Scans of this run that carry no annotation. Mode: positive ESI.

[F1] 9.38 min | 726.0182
mz: [164.0092, 184.0726, 185.0770, 186.0794, 307.2953, 337.2739, 339.2892, 340.2892, 392.2884, 587.5366]
ab: [13, 74, 16, 15, 10, 82, 100, 22, 13, 16]

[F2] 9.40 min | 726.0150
mz: [121.1029, 175.1298, 184.0746, 185.0770, 337.2708, 338.2758, 339.2886, 392.2878, 447.2799, 587.5404]
ab: [15, 16, 80, 29, 91, 19, 100, 15, 13, 17]

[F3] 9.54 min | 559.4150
mz: [124.0948, 135.0854, 177.0892, 178.0952, 193.1202, 199.0961, 281.1692, 309.2053, 337.2319, 441.3174]
ab: [6, 11, 100, 10, 38, 8, 16, 10, 11, 8]

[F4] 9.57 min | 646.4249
mz: [213.1076, 234.1470, 235.1506, 262.1444, 280.1585, 281.1563, 474.2835, 535.3027, 587.4097, 646.4274]
ab: [11, 30, 13, 10, 24, 11, 10, 10, 14, 100]

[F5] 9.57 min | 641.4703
mz: [207.1376, 216.1341, 234.1510, 262.1431, 263.1582, 280.1531, 281.1528, 298.1696, 299.1684, 639.4310]
ab: [20, 7, 41, 21, 7, 100, 15, 12, 8, 9]

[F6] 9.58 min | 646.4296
mz: [216.0989, 225.1113, 234.1441, 262.1475, 280.1527, 476.2845, 534.3329, 586.3984, 644.4117, 646.4313]
ab: [11, 9, 32, 9, 21, 8, 12, 28, 10, 100]

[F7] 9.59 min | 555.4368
mz: [150.1287, 181.1220, 206.1172, 208.1337, 234.1123, 236.1282, 236.1660, 237.1331, 252.1199, 254.1406]
ab: [11, 34, 10, 21, 6, 100, 5, 22, 7, 13]

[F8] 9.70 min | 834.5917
mz: [184.0725, 236.2381, 264.2665, 265.2747, 474.4615, 492.4762, 493.4826, 816.5806, 817.5757, 832.5729]
ab: [54, 36, 50, 10, 19, 100, 30, 13, 9, 7]

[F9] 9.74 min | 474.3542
mz: [149.1331, 162.1420, 169.0867, 249.0620, 305.1288, 306.1261, 361.1912, 362.1913, 362.2320, 474.3583]
ab: [10, 8, 8, 11, 32, 12, 71, 11, 28, 100]

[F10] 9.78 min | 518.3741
mz: [126.0642, 249.0688, 305.1283, 306.1330, 361.1912, 362.1973, 417.1974, 417.2535, 418.2564, 474.3148]
ab: [8, 13, 60, 11, 100, 40, 6, 43, 21, 7]

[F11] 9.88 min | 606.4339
mz: [234.1501, 235.1340, 258.1464, 276.1597, 277.1560, 322.1614, 323.1682, 336.1815, 434.2879, 606.4366]
ab: [12, 25, 43, 100, 15, 43, 20, 26, 42, 51]

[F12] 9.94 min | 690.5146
mz: [166.9387, 184.0743, 188.1160, 197.1506, 237.2434, 264.2622, 478.4591, 549.4894, 632.4398, 690.5186]
ab: [14, 100, 15, 13, 14, 24, 32, 13, 22, 66]

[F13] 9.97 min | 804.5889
mz: [115.0797, 146.9824, 184.0735, 185.0767, 186.0737, 361.2750, 389.3016, 625.5172, 749.4984, 800.6476]
ab: [6, 6, 100, 13, 6, 21, 6, 10, 9, 7]

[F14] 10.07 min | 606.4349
mz: [192.0675, 217.1246, 258.1448, 276.1566, 304.1560, 322.1635, 323.1659, 434.2912, 435.2892, 606.4302]
ab: [7, 5, 5, 24, 16, 100, 16, 20, 5, 8]

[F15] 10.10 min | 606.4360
mz: [258.1529, 276.1583, 304.1511, 305.1588, 322.1645, 323.1651, 388.2856, 434.2915, 435.2883, 546.4146]
ab: [12, 31, 46, 21, 100, 34, 15, 29, 17, 14]

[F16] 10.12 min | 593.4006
mz: [104.1105, 167.0729, 184.0708, 195.0651, 213.0769, 249.1096, 481.2776, 533.3781, 591.3877, 593.4010]
ab: [7, 7, 14, 8, 21, 5, 12, 22, 16, 100]

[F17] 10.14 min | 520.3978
mz: [190.1198, 191.1096, 192.1103, 232.1357, 233.1383, 250.1444, 251.1502, 278.1396, 296.1478, 520.3953]
ab: [9, 20, 10, 15, 10, 100, 23, 26, 21, 35]

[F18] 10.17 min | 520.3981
mz: [149.0934, 184.0749, 190.1281, 191.1068, 204.1413, 232.1279, 250.1439, 278.1432, 296.1479, 520.3990]
ab: [11, 10, 21, 16, 11, 10, 100, 16, 43, 60]

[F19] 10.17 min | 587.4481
mz: [177.0888, 178.0915, 193.0521, 193.1191, 209.1534, 237.1503, 281.1708, 309.2089, 337.2431, 441.3157]
ab: [100, 13, 8, 34, 6, 6, 9, 12, 7, 10]

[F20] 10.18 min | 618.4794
mz: [104.1125, 140.0699, 177.0892, 178.0897, 193.1162, 221.1104, 251.1488, 281.1743, 309.2013, 345.2231]
ab: [10, 9, 100, 23, 18, 11, 7, 17, 10, 8]

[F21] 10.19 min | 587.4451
mz: [137.0583, 177.0886, 178.0903, 193.0504, 193.1227, 209.1511, 211.0592, 281.1760, 337.2308, 441.3101]
ab: [9, 100, 11, 17, 34, 15, 20, 18, 17, 16]

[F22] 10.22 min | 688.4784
mz: [184.0750, 249.1164, 251.0885, 280.1620, 308.1496, 309.1490, 367.1606, 407.2989, 628.4589, 688.4738]
ab: [21, 9, 19, 13, 32, 13, 9, 9, 12, 100]

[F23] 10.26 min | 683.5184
mz: [216.1397, 244.1295, 246.1476, 263.1481, 288.1220, 290.1407, 291.1450, 308.1475, 309.1511, 326.1512]
ab: [13, 14, 14, 10, 20, 12, 12, 100, 18, 11]

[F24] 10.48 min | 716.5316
mz: [135.1239, 184.0741, 185.0765, 265.2557, 279.1220, 282.2799, 575.5005, 577.5190, 579.5148, 598.4252]
ab: [5, 100, 6, 4, 5, 5, 14, 17, 8, 6]

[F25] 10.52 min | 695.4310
mz: [131.0902, 184.0707, 255.1170, 307.1308, 514.4617, 515.4821, 516.4522, 565.5456, 638.4561, 695.4302]
ab: [20, 19, 9, 12, 22, 12, 9, 9, 27, 100]

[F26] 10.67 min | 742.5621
mz: [109.0673, 146.0041, 184.0740, 186.0753, 196.0987, 507.3651, 603.5402, 605.5474, 683.5036, 740.5772]
ab: [5, 5, 100, 4, 5, 4, 14, 19, 6, 13]

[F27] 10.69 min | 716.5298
mz: [184.0734, 267.0811, 268.0878, 300.2868, 318.2957, 538.5182, 556.5250, 575.5143, 577.5129, 578.5239]
ab: [100, 14, 10, 11, 15, 10, 12, 14, 17, 12]

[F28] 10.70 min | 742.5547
mz: [121.0998, 138.1009, 184.0722, 599.4895, 602.5256, 603.5345, 604.5300, 605.5520, 684.5065, 740.5575]
ab: [6, 7, 100, 11, 8, 18, 8, 34, 6, 11]

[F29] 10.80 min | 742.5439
mz: [179.1775, 184.0732, 213.1085, 332.2011, 337.2628, 339.2832, 442.2367, 601.5153, 604.5412, 605.5436]
ab: [5, 100, 6, 7, 6, 6, 5, 17, 8, 15]

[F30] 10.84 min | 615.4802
mz: [97.0701, 177.0884, 178.0954, 193.1186, 249.1689, 309.2061, 337.2298, 338.2332, 469.3469, 470.3508]
ab: [8, 100, 19, 46, 7, 16, 38, 9, 20, 18]

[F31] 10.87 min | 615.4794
mz: [177.0885, 193.1189, 194.1294, 209.1450, 309.2021, 325.2346, 337.2372, 381.2546, 469.3530, 497.3825]
ab: [100, 36, 5, 4, 14, 5, 29, 4, 10, 6]

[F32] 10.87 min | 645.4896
mz: [177.0892, 193.1241, 209.0785, 226.1525, 264.2659, 265.1819, 286.1488, 309.2044, 337.2341, 426.3286]
ab: [100, 17, 9, 10, 11, 20, 12, 15, 34, 10]

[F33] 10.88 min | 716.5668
mz: [184.0745, 211.0890, 252.2780, 264.2718, 402.2959, 464.3163, 518.4849, 577.5102, 578.5528, 699.5696]
ab: [100, 7, 7, 31, 7, 7, 7, 19, 9, 7]

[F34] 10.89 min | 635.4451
mz: [124.0889, 242.0745, 268.2979, 327.3220, 521.3090, 523.3265, 524.3248, 525.3346, 633.4273, 635.4475]
ab: [4, 4, 10, 5, 5, 17, 8, 6, 25, 100]

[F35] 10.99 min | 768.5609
mz: [106.0779, 120.9676, 164.0080, 184.0721, 577.5377, 625.5159, 627.5269, 629.5396, 709.5383, 765.5026]
ab: [6, 7, 18, 100, 6, 8, 16, 7, 6, 6]

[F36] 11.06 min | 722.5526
mz: [131.0721, 184.0741, 203.1742, 269.2261, 361.2704, 364.2587, 540.4730, 664.4705, 720.5790, 722.5528]
ab: [2, 24, 3, 3, 9, 4, 3, 2, 2, 100]

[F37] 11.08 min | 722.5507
mz: [119.0848, 184.0734, 185.0802, 279.2686, 280.2679, 361.2721, 364.2585, 664.4615, 681.4838, 722.5533]
ab: [1, 17, 2, 3, 2, 5, 2, 2, 2, 100]

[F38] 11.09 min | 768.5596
mz: [120.9664, 146.9816, 184.0737, 315.1705, 442.2504, 561.5118, 603.5370, 627.5101, 707.4793, 725.5114]
ab: [8, 10, 100, 9, 9, 8, 10, 9, 11, 15]

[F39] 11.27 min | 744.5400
mz: [97.1052, 164.0063, 184.0728, 308.1464, 603.5236, 605.5394, 684.5089, 703.4694, 742.5256, 744.5303]
ab: [14, 13, 49, 19, 11, 54, 10, 15, 11, 100]

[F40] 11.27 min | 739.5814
mz: [184.0724, 185.0780, 211.1015, 262.1417, 290.1384, 306.1342, 308.1449, 309.1548, 735.5782, 737.4731]
ab: [31, 4, 3, 6, 4, 3, 26, 4, 3, 100]

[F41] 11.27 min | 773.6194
mz: [120.9693, 167.9803, 184.0732, 185.0791, 610.5493, 631.5671, 729.5103, 731.4930, 769.5560, 770.5880]
ab: [8, 6, 100, 11, 7, 8, 9, 13, 6, 7]

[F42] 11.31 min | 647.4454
mz: [155.0739, 211.0553, 229.0696, 264.2682, 475.3090, 535.3202, 587.4312, 588.4463, 645.5199, 647.4438]
ab: [10, 12, 12, 32, 11, 29, 26, 13, 14, 100]

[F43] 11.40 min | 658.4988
mz: [139.0805, 142.1001, 163.1129, 434.2433, 544.3552, 545.3596, 546.3640, 655.4818, 656.4860, 658.4951]
ab: [15, 8, 8, 13, 34, 22, 14, 13, 60, 100]

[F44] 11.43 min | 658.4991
mz: [322.1252, 359.1664, 416.2361, 433.2375, 544.3679, 546.3752, 547.3816, 655.5245, 656.4819, 658.4998]
ab: [6, 5, 7, 6, 14, 16, 8, 5, 74, 100]

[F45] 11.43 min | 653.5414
mz: [192.1384, 225.0736, 262.1070, 264.1206, 265.1270, 280.1186, 281.1236, 282.1354, 505.3645, 544.3577]
ab: [24, 13, 65, 100, 17, 19, 13, 47, 12, 24]

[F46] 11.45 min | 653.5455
mz: [163.1128, 190.1206, 192.1413, 208.1376, 225.0752, 237.1188, 262.1049, 264.1208, 280.1165, 282.1299]
ab: [17, 12, 47, 24, 15, 12, 63, 100, 18, 38]

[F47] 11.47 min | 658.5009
mz: [118.0905, 184.0699, 297.1929, 434.2489, 544.3601, 545.3549, 546.3748, 547.3881, 656.4773, 658.5001]
ab: [3, 3, 4, 6, 6, 3, 28, 8, 11, 100]

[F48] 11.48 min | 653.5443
mz: [163.1124, 190.1212, 192.1391, 234.1124, 236.1289, 262.1126, 264.1234, 265.1346, 282.1323, 283.1332]
ab: [13, 8, 22, 6, 16, 10, 100, 12, 31, 8]

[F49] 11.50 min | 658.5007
mz: [153.1664, 227.0898, 266.1367, 416.2384, 434.2493, 489.3239, 546.3740, 547.3757, 656.4788, 658.4988]
ab: [2, 6, 3, 3, 7, 2, 22, 9, 2, 100]

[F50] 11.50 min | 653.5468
mz: [190.1225, 192.1373, 225.0760, 236.1282, 238.1414, 264.1237, 265.1250, 266.1246, 282.1327, 283.1393]
ab: [13, 22, 8, 20, 8, 100, 19, 8, 24, 20]

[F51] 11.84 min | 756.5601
mz: [146.9830, 173.1474, 184.0741, 362.2760, 478.3136, 551.4976, 573.4871, 613.5731, 697.4888, 698.4684]
ab: [13, 6, 100, 12, 5, 12, 18, 8, 5, 5]

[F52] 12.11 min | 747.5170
mz: [120.9696, 164.0105, 184.0731, 603.5473, 605.4851, 605.5485, 606.5607, 703.4659, 707.4913, 747.5165]
ab: [23, 34, 100, 20, 15, 91, 50, 80, 16, 34]

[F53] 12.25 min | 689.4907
mz: [149.0601, 239.0571, 240.0655, 309.2755, 465.2468, 466.2702, 577.3654, 578.3772, 686.5691, 689.4965]
ab: [8, 9, 9, 9, 18, 8, 35, 12, 9, 100]

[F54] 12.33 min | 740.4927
mz: [180.0853, 184.0714, 185.0782, 214.2564, 239.2336, 407.1555, 599.4978, 601.5160, 603.5319, 740.4966]
ab: [21, 53, 19, 24, 19, 18, 32, 22, 20, 100]

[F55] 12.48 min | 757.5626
mz: [149.0468, 167.0590, 184.0745, 185.0748, 415.0262, 551.4966, 573.4921, 574.4855, 697.4705, 757.5665]
ab: [5, 8, 100, 6, 5, 10, 8, 5, 9, 29]

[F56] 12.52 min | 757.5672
mz: [86.0977, 146.9853, 184.0739, 299.0630, 355.0743, 551.5042, 573.4856, 697.4766, 698.4885, 757.5665]
ab: [6, 17, 100, 7, 8, 6, 9, 16, 7, 38]

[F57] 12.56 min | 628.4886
mz: [123.0460, 251.1177, 253.1027, 321.1582, 436.2333, 560.4987, 561.4991, 562.5297, 575.8019, 625.3818]
ab: [7, 10, 9, 9, 6, 100, 36, 10, 6, 7]

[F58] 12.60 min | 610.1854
mz: [167.0628, 239.0949, 240.0983, 285.0160, 299.0613, 355.0713, 356.0711, 415.0378, 419.0018, 419.9967]
ab: [22, 64, 27, 25, 19, 100, 35, 34, 19, 23]

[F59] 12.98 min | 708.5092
mz: [439.1967, 495.2641, 496.2663, 551.3268, 552.3298, 607.3898, 608.3929, 663.4500, 664.4561, 665.4568]
ab: [14, 49, 25, 64, 34, 100, 42, 71, 34, 14]

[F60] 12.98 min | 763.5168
mz: [98.0791, 101.0750, 123.1186, 164.0193, 184.0743, 185.0774, 369.2643, 440.1996, 607.3915, 761.5745]
ab: [4, 35, 5, 4, 100, 14, 4, 4, 6, 9]

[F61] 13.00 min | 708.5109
mz: [439.2000, 495.2635, 496.2675, 551.3298, 552.3315, 553.3409, 607.3905, 608.3925, 663.4525, 664.4572]
ab: [7, 72, 17, 89, 37, 10, 100, 31, 49, 26]

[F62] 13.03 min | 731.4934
mz: [184.0751, 185.0767, 337.2726, 338.2734, 339.2865, 392.2996, 550.5576, 686.4406, 687.4421, 688.4498]
ab: [100, 13, 17, 11, 21, 11, 8, 21, 21, 22]

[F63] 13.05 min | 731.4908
mz: [157.0896, 184.0743, 265.2457, 294.3252, 339.2878, 340.2932, 589.5568, 602.3867, 686.4403, 687.4351]
ab: [6, 100, 5, 6, 18, 8, 7, 5, 30, 27]

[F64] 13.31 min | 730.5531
mz: [184.0738, 265.2553, 337.2729, 338.2719, 339.2878, 340.2913, 392.2928, 393.2965, 588.5385, 589.5488]
ab: [100, 3, 12, 3, 11, 7, 2, 4, 3, 4]

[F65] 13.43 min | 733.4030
mz: [120.0808, 159.0984, 184.0747, 185.0734, 261.1534, 339.2893, 589.5555, 590.5629, 592.5645, 607.1217]
ab: [20, 17, 100, 18, 14, 28, 23, 17, 13, 12]

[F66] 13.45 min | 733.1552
mz: [184.0738, 233.1669, 261.1611, 339.2884, 589.5507, 590.5509, 591.5443, 592.5734, 729.1253, 733.1574]
ab: [100, 33, 18, 50, 22, 28, 19, 21, 17, 44]

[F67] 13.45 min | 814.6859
mz: [184.0749, 185.0741, 274.0876, 605.5507, 627.5343, 629.5628, 631.5509, 812.5491, 812.6685, 814.6788]
ab: [100, 13, 16, 19, 33, 12, 18, 16, 14, 20]

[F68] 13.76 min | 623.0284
mz: [248.9784, 255.9567, 285.8917, 313.1343, 333.9390, 405.0235, 450.8922, 475.9953, 477.9901, 540.0065]
ab: [25, 33, 29, 41, 36, 32, 28, 53, 63, 100]

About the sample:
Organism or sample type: Homo sapiens
Instrument: maXis
Extract: ethyl acetate and methanol
Material: sputum
Method: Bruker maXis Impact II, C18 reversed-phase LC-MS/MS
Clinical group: cystic fibrosis
Title: Longitudinal CF Sputum Samples
Tags: Cystic Fibrosis
